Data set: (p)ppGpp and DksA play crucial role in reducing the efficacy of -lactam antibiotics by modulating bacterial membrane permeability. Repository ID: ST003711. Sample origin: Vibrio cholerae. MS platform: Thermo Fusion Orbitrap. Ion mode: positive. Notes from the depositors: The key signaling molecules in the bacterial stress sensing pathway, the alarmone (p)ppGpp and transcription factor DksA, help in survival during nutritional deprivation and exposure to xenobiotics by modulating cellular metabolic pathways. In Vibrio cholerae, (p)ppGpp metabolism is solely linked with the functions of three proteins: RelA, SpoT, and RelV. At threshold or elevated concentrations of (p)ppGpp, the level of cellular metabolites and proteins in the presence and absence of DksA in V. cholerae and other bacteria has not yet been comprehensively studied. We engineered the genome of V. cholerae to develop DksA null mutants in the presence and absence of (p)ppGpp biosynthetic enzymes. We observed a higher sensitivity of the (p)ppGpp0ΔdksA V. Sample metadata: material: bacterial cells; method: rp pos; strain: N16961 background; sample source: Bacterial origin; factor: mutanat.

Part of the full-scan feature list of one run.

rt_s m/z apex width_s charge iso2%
726 232.9282 5.0e3 18 - -
726 195.0995 4.8e3 43 - -
726 203.1431 4.7e3 14 - -
726 123.0805 4.2e3 14 - -
726 179.1043 4.1e3 50 - -
728 158.0125 1.2e4 37 - -
728 302.1445 7.7e3 57 - -
728 207.1591 5.0e3 14 - -
730 299.1983 1.5e4 34 - -
730 442.3011 1.1e4 51 - -
730 154.9557 5.6e3 57 - -
730 173.0786 5.5e3 80 - -
730 171.1015 5.1e3 25 - -
730 156.0632 5.1e3 11 - -
730 317.1150 4.7e3 23 - -
730 250.2013 4.6e3 27 - -
730 220.9348 4.2e3 12 - -
730 252.9612 3.7e3 14 - -
731 102.0093 6.0e3 75 - -
731 271.0327 6.0e3 28 - -
731 139.0503 4.9e3 11 - -
731 224.9663 4.4e3 16 - -
733 240.1651 1.3e4 69 - -
733 325.1776 1.0e4 44 - -
733 123.9408 5.8e3 20 - -
733 207.1355 5.1e3 20 - -
733 79.0544 4.7e3 16 - -
733 320.2877 4.1e3 14 - -
733 195.1016 3.7e3 14 - -
735 181.0496 4.4e3 41 - -
735 229.1414 3.2e3 12 - -
737 159.9823 1.1e4 57 - -
737 219.0275 9.2e3 30 - -
737 241.2050 8.6e3 36 - -
737 183.1011 7.4e3 27 - -
737 128.1071 6.0e3 57 - -
737 137.0767 5.5e3 34 - -
737 187.0014 5.4e3 35 - -
737 237.1461 5.2e3 51 - -
737 577.9669 5.1e3 23 - -
737 279.2724 3.9e3 12 - -
737 200.0320 3.8e3 18 - -
737 138.0550 3.7e3 21 - -
739 113.0190 1.3e4 35 - -
739 255.1358 6.9e3 37 - -
739 299.2468 5.7e3 62 - -
739 483.0760 4.0e3 37 - -
739 129.0534 3.6e3 16 - -
739 307.1860 3.4e3 25 - -
739 186.1182 3.3e3 11 - -
740 167.1067 1.2e4 19 - -
740 118.0945 5.2e3 87 - -
740 392.2878 5.1e3 25 - -
740 117.1024 4.7e3 44 - -
740 151.0063 3.4e3 14 - -
742 175.9885 5.8e3 30 - -
742 251.2007 5.2e3 35 - -
742 295.2244 4.1e3 27 - -
742 256.1754 4.0e3 16 - -
742 82.9451 3.8e3 25 - -
742 617.1981 3.0e3 16 - -
744 141.0909 9.2e3 21 - -
744 226.1591 6.4e3 62 - -
746 205.0119 1.3e4 51 - -
746 168.0080 8.5e3 64 - -
746 130.0863 7.0e3 60 - -
746 165.1387 4.3e3 19 - -
746 118.0500 3.4e3 19 - -
746 178.0355 2.9e3 12 - -
747 183.1015 7.6e3 19 - -
747 192.0084 7.5e3 37 - -
747 234.9462 6.5e3 55 - -
747 144.1020 5.4e3 21 - -
747 520.1389 5.1e3 18 - -
747 327.2508 4.3e3 12 - -
747 136.0757 4.0e3 18 - -
747 115.0382 2.9e3 7 - -
749 149.9974 1.4e4 80 - -
749 479.1434 8.0e3 57 - -
749 273.2061 5.0e3 73 - -
749 81.0530 4.5e3 60 - -
749 295.0093 3.8e3 25 - -
749 293.2881 3.4e3 11 - -
749 143.0816 3.4e3 11 - -
751 305.1904 7.2e3 53 - -
751 159.9692 3.8e3 11 - -
751 197.1173 3.7e3 19 - -
753 172.1414 4.9e3 44 - -
753 428.3818 4.1e3 48 - -
753 129.0537 3.9e3 23 - -
755 139.0546 9.3e3 43 - -
755 235.1905 4.4e3 50 - -
755 175.1102 3.9e3 34 - -
755 223.0964 3.7e3 30 - -
756 150.0059 1.3e4 62 - -
756 289.2375 4.8e3 48 - -
756 151.0751 4.5e3 12 - -
756 356.0695 4.5e3 19 - -
756 81.0172 4.4e3 14 - -
756 112.0758 4.1e3 69 - -
